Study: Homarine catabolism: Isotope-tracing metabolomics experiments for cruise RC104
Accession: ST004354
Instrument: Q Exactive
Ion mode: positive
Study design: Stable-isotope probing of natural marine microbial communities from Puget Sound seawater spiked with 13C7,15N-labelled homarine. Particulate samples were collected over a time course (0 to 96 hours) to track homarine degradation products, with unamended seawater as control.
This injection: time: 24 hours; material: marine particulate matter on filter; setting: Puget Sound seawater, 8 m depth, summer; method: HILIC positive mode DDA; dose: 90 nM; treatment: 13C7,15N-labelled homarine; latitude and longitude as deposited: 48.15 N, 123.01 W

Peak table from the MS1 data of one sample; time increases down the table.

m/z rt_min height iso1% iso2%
88.089 9.00 6.1e3 - -
464.301 9.02 1.5e4 - -
112.100 9.02 1.3e4 - -
125.071 9.02 1.2e4 - -
273.127 9.02 6.2e3 - -
179.064 9.02 5.8e3 - -
551.995 9.05 7.6e3 - -
89.060 9.05 6.7e3 - -
187.126 9.05 5.7e3 - -
238.093 9.07 3.0e4 - -
317.843 9.07 1.2e4 - -
315.845 9.07 1.0e4 - -
513.746 9.07 6.8e3 - -
184.044 9.09 2.8e4 - -
310.890 9.09 1.2e4 - -
605.743 9.09 1.0e4 - -
222.134 9.09 7.0e3 - -
189.000 9.09 6.7e3 - -
121.089 9.09 6.5e3 - -
116.985 9.12 1.7e4 - -
312.230 9.12 1.3e4 - -
610.699 9.12 1.1e4 - -
304.248 9.12 7.9e3 - -
672.983 9.12 7.1e3 - -
607.741 9.12 6.9e3 - -
320.801 9.12 6.9e3 - -
338.921 9.12 6.6e3 - -
358.233 9.12 6.6e3 - -
511.749 9.12 6.2e3 - -
340.919 9.12 6.2e3 - -
167.090 9.12 5.7e3 - -
126.053 9.14 1.7e4 - -
114.987 9.14 1.7e4 - -
603.745 9.14 1.1e4 - -
633.775 9.14 1.0e4 - -
608.701 9.14 9.5e3 - -
635.772 9.14 7.8e3 - -
301.882 9.14 7.0e3 - -
631.777 9.14 6.7e3 - -
801.962 9.14 6.5e3 - -
427.011 9.16 2.1e4 - -
312.888 9.16 1.3e4 - -
343.876 9.16 8.6e3 - -
260.075 9.16 8.5e3 - -
217.107 9.16 6.8e3 - -
638.730 9.16 6.1e3 - -
228.134 9.18 1.8e4 - -
182.048 9.18 1.1e4 - -
345.874 9.18 1.0e4 - -
174.050 9.18 8.5e3 - -
298.031 9.18 7.4e3 - -
165.139 9.18 6.2e3 - -
186.042 9.20 2.9e4 - -
442.192 9.20 1.1e4 - -
416.264 9.20 1.1e4 - -
547.999 9.20 1.0e4 - -
154.134 9.23 1.6e4 - -
676.979 9.23 1.2e4 - -
521.358 9.23 1.1e4 - -
143.040 9.23 8.7e3 - -
123.055 9.23 5.9e3 - -
140.038 9.25 2.8e4 - -
195.123 9.25 6.9e3 - -
237.196 9.25 6.4e3 - -
421.017 9.28 2.4e4 - -
549.997 9.28 1.4e4 - -
162.128 9.28 1.4e4 - -
153.051 9.28 9.0e3 - -
163.947 9.28 7.2e3 - -
159.076 9.28 6.8e3 - -
322.799 9.28 6.6e3 - -
168.065 9.28 6.4e3 - -
131.090 9.28 6.1e3 - -
84.058 9.30 3.1e4 - -
375.139 9.30 8.4e3 - -
414.197 9.30 7.9e3 - -
298.149 9.30 7.3e3 - -
166.063 9.32 4.7e4 - -
156.079 9.32 2.9e4 - -
168.060 9.32 1.8e4 - -
674.981 9.32 1.4e4 - -
160.133 9.32 1.1e4 - -
315.301 9.32 8.1e3 - -
176.143 9.32 6.6e3 - -
503.845 9.32 6.3e3 - -
388.797 9.32 6.3e3 - -
220.118 9.32 6.2e3 - -
224.095 9.34 1.9e4 - -
245.149 9.34 6.4e3 - -
275.175 9.34 6.3e3 - -
110.084 9.37 2.0e4 - -
399.939 9.37 1.3e4 - -
414.162 9.37 1.2e4 - -
202.931 9.37 9.8e3 - -
678.977 9.37 8.1e3 - -
352.259 9.37 7.9e3 - -
137.071 9.37 7.7e3 - -
190.998 9.37 7.2e3 - -
155.582 9.37 6.9e3 - -
154.583 9.37 6.3e3 - -
156.079 9.39 3.5e4 - -
241.960 9.39 3.3e4 - -
109.076 9.39 2.5e4 - -
164.092 9.39 1.4e4 - -
401.937 9.39 1.3e4 - -
133.097 9.39 1.2e4 - -
120.066 9.39 1.0e4 - -
327.915 9.39 7.7e3 - -
109.102 9.39 6.7e3 - -
196.064 9.41 1.9e4 - -
172.052 9.41 9.3e3 - -
243.958 9.44 2.9e4 - -
378.861 9.44 1.1e4 - -
147.084 9.44 9.8e3 - -
78.956 9.44 6.1e3 - -
196.097 9.46 3.9e4 - -
184.108 9.46 2.2e4 - -
299.884 9.46 1.5e4 - -
68.050 9.46 1.5e4 - -
224.056 9.46 1.2e4 - -
235.080 9.46 7.4e3 - -
288.289 9.46 7.3e3 - -
206.090 9.46 7.2e3 - -
240.926 9.46 7.0e3 - -
132.150 9.46 6.2e3 - -
201.897 9.46 5.8e3 - -
183.160 9.48 2.5e4 - -
289.176 9.48 1.8e4 - -
116.063 9.48 1.8e4 - -
306.837 9.48 1.1e4 - -
436.144 9.48 9.3e3 - -
186.112 9.48 8.7e3 - -
343.866 9.48 8.1e3 - -
164.981 9.48 7.8e3 - -
337.983 9.48 6.7e3 - -
65.027 9.48 6.2e3 - -
161.092 9.51 3.8e4 - -
192.123 9.51 3.5e4 - -
176.128 9.51 3.4e4 - -
244.118 9.51 2.2e4 - -
116.079 9.51 2.0e4 - -
324.217 9.51 9.3e3 - -
110.060 9.51 7.5e3 - -
175.058 9.51 7.2e3 - -
121.081 9.53 3.1e4 - -
144.927 9.53 7.7e3 - -
708.511 9.53 6.4e3 - -
117.068 9.55 5.0e4 16 -
121.088 9.55 4.5e4 - -
138.053 9.55 2.4e4 - -
145.097 9.55 1.9e4 - -
120.078 9.55 1.5e4 - -
302.841 9.55 1.1e4 - -
297.886 9.55 9.3e3 - -
161.128 9.55 9.0e3 - -
95.086 9.55 8.8e3 - -
160.034 9.55 8.6e3 - -
242.924 9.55 8.5e3 - -
115.748 9.55 7.3e3 - -
116.395 9.55 6.9e3 - -
335.985 9.55 6.6e3 - -
182.118 9.55 6.5e3 - -
88.089 9.55 6.2e3 - -
178.998 9.58 2.0e4 - -
226.107 9.58 1.6e4 - -
200.933 9.58 1.0e4 - -
218.019 9.58 7.9e3 - -
306.081 9.58 7.4e3 - -
128.954 9.60 2.8e4 - -
71.069 9.60 2.3e4 - -
304.839 9.60 1.8e4 - -
227.980 9.60 1.5e4 - -
225.982 9.60 1.5e4 - -
75.076 9.60 1.0e4 - -
138.973 9.60 8.5e3 - -
120.084 9.60 8.0e3 - -
300.882 9.60 7.5e3 - -
107.090 9.60 6.8e3 - -
200.068 9.62 3.6e4 - -
284.099 9.62 3.4e4 - -
124.041 9.62 2.2e4 - -
263.160 9.62 1.4e4 - -
195.121 9.62 9.8e3 - -
228.803 9.62 7.3e3 - -
332.709 9.62 6.0e3 - -
156.102 9.65 2.8e4 - -
140.021 9.65 2.2e4 - -
116.002 9.65 1.2e4 - -
184.133 9.65 1.1e4 - -
216.954 9.65 8.9e3 - -
214.948 9.65 8.3e3 - -
108.069 9.65 6.5e3 - -
176.992 9.67 5.3e4 - -
141.051 9.67 3.7e4 - -
146.092 9.67 1.3e4 - -
143.011 9.67 1.2e4 - -
298.031 9.67 9.0e3 - -
302.880 9.67 8.4e3 - -
94.053 9.67 7.0e3 - -
200.980 9.69 4.7e4 - -
